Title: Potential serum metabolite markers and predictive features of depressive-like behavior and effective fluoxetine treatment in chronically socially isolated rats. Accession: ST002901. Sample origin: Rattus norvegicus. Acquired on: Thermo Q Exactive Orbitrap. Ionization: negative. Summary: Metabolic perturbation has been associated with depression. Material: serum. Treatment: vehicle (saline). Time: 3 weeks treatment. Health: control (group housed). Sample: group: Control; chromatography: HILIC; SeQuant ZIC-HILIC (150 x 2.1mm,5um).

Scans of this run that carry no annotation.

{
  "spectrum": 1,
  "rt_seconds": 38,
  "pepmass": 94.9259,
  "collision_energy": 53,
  "peakList": [[55.238,79],[64.416,78],[78.399,100]]
}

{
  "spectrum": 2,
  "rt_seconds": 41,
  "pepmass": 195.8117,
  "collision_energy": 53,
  "peakList": [[59.903,67],[63.520,97],[75.646,72],[160.844,100],[166.329,90],[195.813,100]]
}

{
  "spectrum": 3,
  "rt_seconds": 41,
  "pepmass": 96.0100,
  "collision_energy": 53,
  "peakList": [[50.003,40],[62.039,40],[68.014,88],[91.977,100],[93.943,38],[96.010,40]]
}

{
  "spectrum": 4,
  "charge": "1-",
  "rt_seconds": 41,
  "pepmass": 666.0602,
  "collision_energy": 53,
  "peakList": [[109.119,77],[144.004,92],[229.051,89],[254.078,80],[326.836,88],[374.368,80],[423.704,100],[516.733,89],[546.675,83],[600.211,88]]
}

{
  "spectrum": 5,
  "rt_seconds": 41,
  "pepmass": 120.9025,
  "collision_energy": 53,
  "peakList": [[55.857,85],[71.215,92],[72.247,100],[101.879,93]]
}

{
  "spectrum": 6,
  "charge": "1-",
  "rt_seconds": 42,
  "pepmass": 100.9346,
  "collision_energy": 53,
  "peakList": [[52.965,38],[61.900,44],[100.935,100]]
}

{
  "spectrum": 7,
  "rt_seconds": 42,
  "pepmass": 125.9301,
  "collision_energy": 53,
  "peakList": [[55.426,72],[58.769,91],[76.892,83],[90.765,79],[120.317,100],[121.817,95]]
}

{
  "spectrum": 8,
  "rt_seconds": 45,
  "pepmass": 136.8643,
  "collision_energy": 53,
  "peakList": [[93.036,100],[99.927,66],[136.864,70]]
}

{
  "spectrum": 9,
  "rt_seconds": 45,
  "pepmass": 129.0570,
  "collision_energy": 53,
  "peakList": [[50.452,60],[56.223,65],[60.177,68],[62.283,68],[78.738,69],[83.792,62],[84.944,88],[85.485,71],[91.973,100],[101.259,90],[102.628,84],[126.211,81]]
}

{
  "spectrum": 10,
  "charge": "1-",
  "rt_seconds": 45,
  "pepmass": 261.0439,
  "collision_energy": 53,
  "peakList": [[69.035,9],[137.099,100],[142.889,2],[181.088,42],[261.044,21]]
}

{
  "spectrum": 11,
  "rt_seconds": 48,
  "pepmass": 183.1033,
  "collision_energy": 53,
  "peakList": [[58.986,64],[59.944,64],[69.034,83],[91.973,100],[108.938,72]]
}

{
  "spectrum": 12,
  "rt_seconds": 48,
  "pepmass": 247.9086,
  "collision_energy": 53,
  "peakList": [[57.006,64],[61.083,65],[91.976,100],[134.937,69],[247.908,94]]
}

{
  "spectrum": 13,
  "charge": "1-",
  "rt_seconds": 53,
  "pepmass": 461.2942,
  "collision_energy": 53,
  "peakList": [[79.958,28],[91.974,3],[95.948,2],[95.953,11],[96.961,100],[232.110,1],[281.706,1],[381.337,3],[416.164,1],[461.294,28]]
}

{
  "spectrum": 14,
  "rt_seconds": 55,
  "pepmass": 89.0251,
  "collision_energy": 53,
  "peakList": [[54.683,1],[56.226,2],[56.973,1],[71.014,2],[89.025,100]]
}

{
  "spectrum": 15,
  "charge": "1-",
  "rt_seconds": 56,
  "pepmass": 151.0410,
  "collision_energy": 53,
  "peakList": [[50.935,3],[82.007,5],[91.972,4],[91.977,5],[92.023,7],[92.028,14],[93.031,45],[95.015,21],[96.018,40],[108.023,20],[109.026,54],[124.014,5],[136.018,12],[137.021,100]]
}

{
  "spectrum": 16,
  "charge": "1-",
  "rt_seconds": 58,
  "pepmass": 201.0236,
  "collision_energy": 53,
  "peakList": [[79.958,36],[80.966,3],[106.044,25],[108.023,2],[121.067,100],[201.024,52]]
}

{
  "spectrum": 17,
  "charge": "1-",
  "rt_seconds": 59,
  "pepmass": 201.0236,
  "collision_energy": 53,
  "peakList": [[79.958,35],[80.957,3],[80.966,3],[106.044,5],[107.047,21],[109.027,2],[121.067,11],[122.071,100]]
}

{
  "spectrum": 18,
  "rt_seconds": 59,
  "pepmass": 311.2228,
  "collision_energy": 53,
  "peakList": [[79.958,42],[119.052,63],[133.067,7],[170.005,3],[183.013,100],[184.021,6],[195.013,1],[197.029,16],[198.036,2],[216.010,2],[223.207,1],[249.223,6],[293.212,1],[311.221,13]]
}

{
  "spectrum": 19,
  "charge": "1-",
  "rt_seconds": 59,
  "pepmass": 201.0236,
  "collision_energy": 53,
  "peakList": [[79.957,4],[81.954,36],[81.961,5],[82.961,2],[106.044,28],[108.023,2],[108.049,2],[121.067,100],[122.070,2],[123.073,8],[157.986,1]]
}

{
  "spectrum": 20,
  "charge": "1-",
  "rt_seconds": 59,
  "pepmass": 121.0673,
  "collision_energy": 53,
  "peakList": [[66.972,3],[68.927,2],[71.010,2],[106.044,19],[108.023,7],[121.067,100]]
}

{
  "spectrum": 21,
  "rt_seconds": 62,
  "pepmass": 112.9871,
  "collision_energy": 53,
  "peakList": [[68.996,100],[112.987,4]]
}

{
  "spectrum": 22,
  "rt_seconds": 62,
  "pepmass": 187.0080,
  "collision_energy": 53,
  "peakList": [[79.958,26],[80.966,3],[95.051,1],[106.044,4],[107.052,100],[123.047,5],[125.098,5],[187.008,24]]
}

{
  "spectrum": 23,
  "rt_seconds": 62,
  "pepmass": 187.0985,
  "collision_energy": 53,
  "peakList": [[79.958,24],[80.965,2],[95.051,2],[106.044,4],[107.052,100],[123.047,5],[125.099,6],[187.099,5]]
}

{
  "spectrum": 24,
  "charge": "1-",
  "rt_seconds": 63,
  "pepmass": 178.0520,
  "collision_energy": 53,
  "peakList": [[91.973,9],[107.043,7],[134.062,100],[178.052,94]]
}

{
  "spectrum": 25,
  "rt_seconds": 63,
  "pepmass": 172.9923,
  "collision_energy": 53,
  "peakList": [[65.040,2],[79.958,13],[93.035,100],[111.083,5],[172.992,18]]
}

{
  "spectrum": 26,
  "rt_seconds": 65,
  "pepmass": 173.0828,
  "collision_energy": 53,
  "peakList": [[65.040,2],[79.958,12],[91.973,1],[93.035,100]]
}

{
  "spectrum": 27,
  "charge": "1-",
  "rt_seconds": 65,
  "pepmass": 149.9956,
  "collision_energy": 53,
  "peakList": [[69.963,22],[91.885,21],[106.006,95],[128.030,20],[143.901,20],[149.995,100]]
}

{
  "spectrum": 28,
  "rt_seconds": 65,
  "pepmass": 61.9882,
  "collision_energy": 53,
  "peakList": [[61.988,100]]
}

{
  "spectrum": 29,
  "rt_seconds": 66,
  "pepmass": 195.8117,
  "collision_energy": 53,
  "peakList": [[50.050,6],[151.144,6],[160.843,100],[195.812,24]]
}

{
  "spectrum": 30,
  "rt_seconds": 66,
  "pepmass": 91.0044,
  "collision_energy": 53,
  "peakList": [[50.825,76],[52.654,80],[55.362,90],[72.186,90],[74.947,100],[86.083,100]]
}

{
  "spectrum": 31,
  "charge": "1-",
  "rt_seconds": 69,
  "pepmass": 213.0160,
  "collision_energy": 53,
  "peakList": [[51.235,67],[57.330,81],[61.991,72],[65.541,88],[67.704,82],[68.634,69],[84.456,69],[98.291,100],[145.931,87],[205.716,84]]
}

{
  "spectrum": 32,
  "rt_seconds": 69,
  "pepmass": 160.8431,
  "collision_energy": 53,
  "peakList": [[56.006,74],[56.958,79],[70.929,77],[77.032,100],[130.038,100],[133.090,99]]
}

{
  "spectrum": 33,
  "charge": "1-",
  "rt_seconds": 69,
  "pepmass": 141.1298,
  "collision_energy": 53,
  "peakList": [[62.587,26],[71.602,27],[73.327,29],[85.067,85],[86.163,29],[113.099,30],[141.130,100]]
}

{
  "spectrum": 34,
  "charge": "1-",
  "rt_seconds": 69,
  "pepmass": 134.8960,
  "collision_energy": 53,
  "peakList": [[62.891,9],[91.972,23],[91.978,23],[99.927,36],[134.896,100]]
}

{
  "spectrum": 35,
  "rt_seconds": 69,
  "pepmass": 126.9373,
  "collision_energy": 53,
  "peakList": [[60.362,65],[63.027,52],[75.495,52],[82.947,100]]
}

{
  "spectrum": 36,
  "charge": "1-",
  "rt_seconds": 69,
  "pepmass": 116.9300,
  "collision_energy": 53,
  "peakList": [[69.058,10],[77.082,11],[99.927,100],[116.930,70]]
}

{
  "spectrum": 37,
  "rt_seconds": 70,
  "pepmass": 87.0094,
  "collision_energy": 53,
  "peakList": [[75.167,100]]
}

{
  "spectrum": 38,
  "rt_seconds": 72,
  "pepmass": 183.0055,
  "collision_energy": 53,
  "peakList": [[78.092,51],[120.895,48],[132.942,48],[139.114,100]]
}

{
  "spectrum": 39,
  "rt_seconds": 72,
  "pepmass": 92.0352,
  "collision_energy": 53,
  "peakList": [[73.780,38],[74.692,36],[83.986,37],[92.035,100]]
}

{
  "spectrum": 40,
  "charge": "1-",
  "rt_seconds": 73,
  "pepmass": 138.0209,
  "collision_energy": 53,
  "peakList": [[65.043,10],[91.974,15],[108.023,73],[138.021,100]]
}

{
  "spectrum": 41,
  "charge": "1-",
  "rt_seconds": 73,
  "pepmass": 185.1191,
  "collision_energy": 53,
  "peakList": [[59.014,50],[83.095,39],[83.967,33],[85.067,47],[142.133,100]]
}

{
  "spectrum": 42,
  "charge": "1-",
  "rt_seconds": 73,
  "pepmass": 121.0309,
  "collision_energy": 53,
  "peakList": [[51.045,4],[64.922,5],[89.867,5],[93.036,6],[95.015,6],[108.023,7],[121.031,100]]
}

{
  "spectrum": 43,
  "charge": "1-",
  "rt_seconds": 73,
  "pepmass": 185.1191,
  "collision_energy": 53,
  "peakList": [[53.368,5],[56.859,5],[57.897,5],[59.014,100],[61.298,5],[64.643,5],[65.693,7],[75.846,6],[141.130,7]]
}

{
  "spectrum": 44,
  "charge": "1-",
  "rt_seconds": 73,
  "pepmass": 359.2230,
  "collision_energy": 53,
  "peakList": [[54.929,50],[71.050,57],[76.959,51],[91.973,94],[278.268,59],[359.224,100]]
}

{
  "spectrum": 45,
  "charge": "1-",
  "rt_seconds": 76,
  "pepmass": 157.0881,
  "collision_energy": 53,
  "peakList": [[59.014,100],[73.069,6],[82.970,7],[91.974,14],[101.927,8]]
}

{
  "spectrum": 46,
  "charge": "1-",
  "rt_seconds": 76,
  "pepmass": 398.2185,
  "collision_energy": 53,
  "peakList": [[61.988,69],[91.976,100],[98.851,77],[149.184,78]]
}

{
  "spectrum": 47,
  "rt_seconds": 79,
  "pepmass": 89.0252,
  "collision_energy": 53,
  "peakList": [[51.233,2],[71.014,5],[89.025,100]]
}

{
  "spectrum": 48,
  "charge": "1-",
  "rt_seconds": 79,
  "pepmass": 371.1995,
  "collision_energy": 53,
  "peakList": [[63.921,77],[72.052,76],[138.986,97],[179.983,100]]
}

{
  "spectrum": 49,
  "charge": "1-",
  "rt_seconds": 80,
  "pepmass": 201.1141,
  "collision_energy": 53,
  "peakList": [[139.114,100],[183.104,25],[201.114,92]]
}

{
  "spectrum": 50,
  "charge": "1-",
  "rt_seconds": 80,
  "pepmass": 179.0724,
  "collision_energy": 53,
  "peakList": [[91.976,23],[98.038,11],[119.052,100],[135.083,71],[179.072,25]]
}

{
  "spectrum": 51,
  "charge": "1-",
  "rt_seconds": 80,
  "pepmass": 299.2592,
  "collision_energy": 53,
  "peakList": [[90.964,20],[91.975,32],[114.857,19],[139.024,24],[253.254,84],[299.258,100]]
}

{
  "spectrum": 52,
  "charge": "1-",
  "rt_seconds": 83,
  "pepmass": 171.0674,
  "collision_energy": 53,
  "peakList": [[63.205,79],[86.657,86],[88.784,77],[95.990,100],[99.847,89],[116.675,87],[126.081,92],[149.568,89],[166.288,94]]
}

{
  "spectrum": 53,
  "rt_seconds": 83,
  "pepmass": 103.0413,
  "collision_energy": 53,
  "peakList": [[57.034,100],[59.014,1],[85.030,2],[103.041,97]]
}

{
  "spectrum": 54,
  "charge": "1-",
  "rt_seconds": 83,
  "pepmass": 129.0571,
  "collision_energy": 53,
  "peakList": [[69.035,1],[83.051,1],[84.944,1],[85.030,2],[85.066,3],[101.062,3],[129.057,100]]
}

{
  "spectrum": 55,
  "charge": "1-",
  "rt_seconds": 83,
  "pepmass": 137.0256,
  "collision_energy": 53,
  "peakList": [[65.040,7],[93.035,100],[137.026,19]]
}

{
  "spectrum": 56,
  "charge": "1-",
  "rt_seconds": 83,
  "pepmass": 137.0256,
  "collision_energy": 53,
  "peakList": [[65.040,3],[66.043,6],[93.035,17],[94.039,100]]
}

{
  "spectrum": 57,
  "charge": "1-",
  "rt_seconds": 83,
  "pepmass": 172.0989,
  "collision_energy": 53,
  "peakList": [[58.030,2],[74.025,1],[128.109,4],[130.089,100],[172.099,25]]
}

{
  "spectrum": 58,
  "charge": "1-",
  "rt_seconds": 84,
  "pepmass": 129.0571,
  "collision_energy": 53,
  "peakList": [[51.499,95],[51.669,97],[53.743,80],[53.937,88],[55.397,92],[77.210,100],[79.394,81],[85.256,90]]
}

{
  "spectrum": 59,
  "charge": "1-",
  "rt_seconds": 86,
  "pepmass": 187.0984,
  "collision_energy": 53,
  "peakList": [[51.902,8],[63.928,9],[91.973,10],[123.083,21],[125.098,100],[187.098,58]]
}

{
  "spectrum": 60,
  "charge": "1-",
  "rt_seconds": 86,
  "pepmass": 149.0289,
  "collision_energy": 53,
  "peakList": [[57.034,8],[70.979,3],[101.025,30],[149.029,100]]
}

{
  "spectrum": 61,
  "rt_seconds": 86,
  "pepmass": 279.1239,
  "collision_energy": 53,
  "peakList": [[79.958,32],[95.953,13],[96.961,100],[191.145,23],[235.134,9],[279.124,13]]
}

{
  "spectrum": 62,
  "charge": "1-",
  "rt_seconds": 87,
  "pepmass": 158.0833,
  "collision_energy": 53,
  "peakList": [[74.025,100],[75.930,6],[91.973,14],[114.094,11],[158.083,17]]
}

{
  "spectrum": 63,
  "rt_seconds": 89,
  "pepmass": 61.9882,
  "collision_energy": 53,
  "peakList": [[61.988,100]]
}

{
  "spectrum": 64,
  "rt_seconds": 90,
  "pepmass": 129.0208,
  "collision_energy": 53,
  "peakList": [[85.030,100],[101.026,39],[129.021,49]]
}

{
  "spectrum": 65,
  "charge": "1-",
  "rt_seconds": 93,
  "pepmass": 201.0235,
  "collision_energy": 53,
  "peakList": [[79.958,34],[80.966,3],[106.044,22],[108.023,2],[121.067,100],[201.024,49]]
}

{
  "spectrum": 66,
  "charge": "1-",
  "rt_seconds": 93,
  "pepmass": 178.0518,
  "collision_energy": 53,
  "peakList": [[56.014,2],[102.036,2],[103.847,1],[132.047,5],[134.063,100],[147.071,1],[178.052,91]]
}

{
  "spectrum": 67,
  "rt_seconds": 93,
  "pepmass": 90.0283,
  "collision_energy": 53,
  "peakList": [[72.017,3],[88.013,2],[90.029,100]]
}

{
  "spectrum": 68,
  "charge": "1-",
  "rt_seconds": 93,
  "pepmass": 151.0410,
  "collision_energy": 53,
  "peakList": [[82.006,4],[83.010,6],[91.020,3],[92.023,5],[92.028,11],[93.031,40],[95.015,21],[96.018,33],[108.023,15],[109.026,38],[122.034,3],[124.013,5],[136.018,13],[137.021,100]]
}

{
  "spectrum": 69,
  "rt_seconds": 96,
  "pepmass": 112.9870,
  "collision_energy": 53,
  "peakList": [[68.996,100],[112.987,4]]
}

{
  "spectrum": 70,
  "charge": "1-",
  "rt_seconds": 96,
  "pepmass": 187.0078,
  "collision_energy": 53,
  "peakList": [[79.958,26],[80.966,2],[95.051,1],[106.044,5],[107.027,1],[107.052,100],[115.022,17],[123.047,4],[187.008,24]]
}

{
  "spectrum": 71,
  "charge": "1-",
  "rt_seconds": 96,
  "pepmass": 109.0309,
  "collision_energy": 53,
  "peakList": [[81.035,3],[91.020,6],[109.031,100]]
}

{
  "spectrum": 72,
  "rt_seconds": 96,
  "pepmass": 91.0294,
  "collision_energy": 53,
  "peakList": [[53.354,1],[57.651,2],[60.805,1],[65.457,1],[73.018,2],[81.939,1],[91.029,100]]
}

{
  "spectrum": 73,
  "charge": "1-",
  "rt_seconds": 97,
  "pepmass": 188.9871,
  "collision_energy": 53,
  "peakList": [[64.952,2],[78.028,2],[79.958,10],[82.039,2],[92.024,3],[109.026,11],[109.031,9],[110.034,100],[129.057,2],[144.047,2]]
}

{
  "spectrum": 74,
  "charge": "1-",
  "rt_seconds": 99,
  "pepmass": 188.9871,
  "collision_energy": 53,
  "peakList": [[50.963,11],[58.395,13],[62.014,13],[66.460,13],[109.031,100]]
}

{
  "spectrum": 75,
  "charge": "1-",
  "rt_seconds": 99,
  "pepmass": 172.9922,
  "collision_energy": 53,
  "peakList": [[50.352,8],[53.811,8],[56.110,8],[61.730,8],[65.167,9],[74.209,8],[94.039,100],[115.772,9],[122.482,10],[135.445,10],[147.267,12],[156.668,10],[162.134,10]]
}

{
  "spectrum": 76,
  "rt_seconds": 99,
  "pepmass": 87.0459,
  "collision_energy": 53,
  "peakList": [[52.052,1],[69.035,8],[87.046,100]]
}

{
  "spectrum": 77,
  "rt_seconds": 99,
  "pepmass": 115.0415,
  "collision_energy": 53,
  "peakList": [[57.528,8],[60.378,9],[74.671,8],[79.074,9],[90.410,9],[105.814,10],[110.766,9],[115.041,100]]
}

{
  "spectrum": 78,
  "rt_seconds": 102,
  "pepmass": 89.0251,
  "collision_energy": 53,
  "peakList": [[71.014,3],[87.009,2],[89.025,100]]
}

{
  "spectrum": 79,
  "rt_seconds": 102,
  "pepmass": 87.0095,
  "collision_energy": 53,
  "peakList": [[62.917,14],[69.035,55],[87.009,100]]
}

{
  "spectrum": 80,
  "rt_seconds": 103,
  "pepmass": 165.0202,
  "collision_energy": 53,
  "peakList": [[50.986,5],[57.048,5],[79.958,33],[91.975,7],[121.031,100],[121.068,12],[165.021,7]]
}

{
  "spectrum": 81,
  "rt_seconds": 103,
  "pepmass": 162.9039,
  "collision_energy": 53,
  "peakList": [[79.958,69],[83.922,11],[145.720,12],[162.904,100]]
}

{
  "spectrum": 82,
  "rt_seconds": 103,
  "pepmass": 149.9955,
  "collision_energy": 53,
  "peakList": [[55.956,27],[101.120,33],[106.006,51],[121.057,35],[131.018,30],[149.996,100]]
}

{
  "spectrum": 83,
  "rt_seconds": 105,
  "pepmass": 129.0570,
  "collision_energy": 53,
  "peakList": [[85.030,100],[95.032,3],[101.025,38],[116.960,3],[129.057,10]]
}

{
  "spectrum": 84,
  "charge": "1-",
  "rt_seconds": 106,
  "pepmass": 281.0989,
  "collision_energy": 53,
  "peakList": [[60.963,6],[61.988,31],[66.035,100],[72.960,6],[91.975,14],[195.115,41],[221.215,7],[241.138,7],[269.001,7]]
}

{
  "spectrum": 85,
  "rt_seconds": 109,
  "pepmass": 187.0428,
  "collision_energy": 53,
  "peakList": [[79.958,11],[107.052,30],[115.022,100],[187.043,74]]
}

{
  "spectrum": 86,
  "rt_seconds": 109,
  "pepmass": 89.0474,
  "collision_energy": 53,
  "peakList": [[71.014,100],[87.009,72]]
}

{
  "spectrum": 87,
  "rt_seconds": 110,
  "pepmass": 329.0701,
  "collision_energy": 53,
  "peakList": [[54.072,6],[79.958,100],[91.977,8],[107.052,26],[110.034,7],[135.047,72],[136.054,18],[146.987,6],[161.073,18],[205.124,29],[215.003,32],[329.070,85]]
}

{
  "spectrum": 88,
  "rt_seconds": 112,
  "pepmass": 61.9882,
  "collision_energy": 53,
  "peakList": [[61.988,100]]
}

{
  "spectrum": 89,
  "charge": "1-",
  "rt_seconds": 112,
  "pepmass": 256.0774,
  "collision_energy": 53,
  "peakList": [[51.291,84],[52.597,89],[59.915,96],[70.092,90],[84.154,97],[126.371,92],[248.952,100],[250.400,93]]
}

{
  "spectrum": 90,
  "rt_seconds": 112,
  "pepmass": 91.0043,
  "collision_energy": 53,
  "peakList": [[54.726,85],[81.281,86],[85.884,100],[86.273,93]]
}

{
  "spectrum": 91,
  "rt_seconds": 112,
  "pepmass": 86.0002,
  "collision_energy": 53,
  "peakList": [[57.963,24],[67.087,18],[69.099,20],[86.000,100]]
}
